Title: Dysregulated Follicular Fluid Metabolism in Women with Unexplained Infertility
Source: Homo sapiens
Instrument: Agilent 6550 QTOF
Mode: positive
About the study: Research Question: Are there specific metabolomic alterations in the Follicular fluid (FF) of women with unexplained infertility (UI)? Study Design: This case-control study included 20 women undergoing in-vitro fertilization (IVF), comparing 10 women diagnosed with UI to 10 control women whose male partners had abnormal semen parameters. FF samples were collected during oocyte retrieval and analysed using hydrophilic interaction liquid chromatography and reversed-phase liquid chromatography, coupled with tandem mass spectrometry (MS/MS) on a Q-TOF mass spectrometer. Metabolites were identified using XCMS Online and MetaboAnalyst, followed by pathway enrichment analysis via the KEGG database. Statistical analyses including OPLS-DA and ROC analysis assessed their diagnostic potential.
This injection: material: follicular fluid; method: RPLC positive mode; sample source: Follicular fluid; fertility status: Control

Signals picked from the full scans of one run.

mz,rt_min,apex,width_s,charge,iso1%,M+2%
298.3089,9.87,2.1e5,24,1,18,2
326.3396,9.87,1.3e5,20,1,22,-
538.4425,9.87,1.2e5,30,1,37,-
535.3956,9.87,5.4e4,27,-,-,-
493.3889,9.87,3.6e4,27,-,-,-
325.3083,9.87,1.9e4,17,-,-,-
526.4420,9.87,1.8e4,33,1,31,-
336.3236,9.87,1.7e4,27,1,32,-
389.3382,9.87,1.4e4,59,1,32,-
284.2937,9.91,2.8e6,21,1,17,2
514.4435,9.91,2.2e5,21,1,30,7
436.3397,9.91,2.0e5,21,1,26,-
391.2822,9.91,2.0e5,21,1,22,-
469.3863,9.91,1.6e5,21,1,27,5
149.0225,9.91,9.1e4,24,1,9,-
491.3686,9.91,7.8e4,27,1,29,-
540.4242,9.91,7.3e4,17,-,-,-
413.2634,9.91,5.7e4,21,1,24,-
492.4004,9.91,4.6e4,27,-,-,-
562.4392,9.91,2.7e4,33,-,-,-
515.3674,9.91,2.4e4,33,1,38,-
431.3490,9.91,2.3e4,49,1,33,-
279.1569,9.91,2.1e4,33,-,-,-
113.1317,9.91,1.6e4,21,-,-,-
559.3924,9.91,1.5e4,40,1,41,-
416.3627,9.91,1.3e4,27,-,-,-
584.4850,9.97,2.0e5,27,1,33,-
433.3644,9.97,6.0e4,27,1,30,-
447.3438,9.97,5.2e4,44,1,31,-
415.3539,9.97,4.1e4,27,-,-,-
469.3259,9.97,3.1e4,21,1,31,-
451.3736,9.97,2.4e4,30,-,-,-
121.0279,9.97,2.0e4,24,-,-,-
714.3841,9.97,1.4e4,21,1,37,-
659.2828,10.01,7.2e4,18,1,31,6
654.3276,10.01,6.5e4,21,-,-,-
920.5871,10.01,6.5e4,15,1,53,15
561.4090,10.01,5.8e4,24,-,-,-
449.3591,10.01,5.0e4,50,1,31,-
360.3206,10.01,2.7e4,29,-,-,-
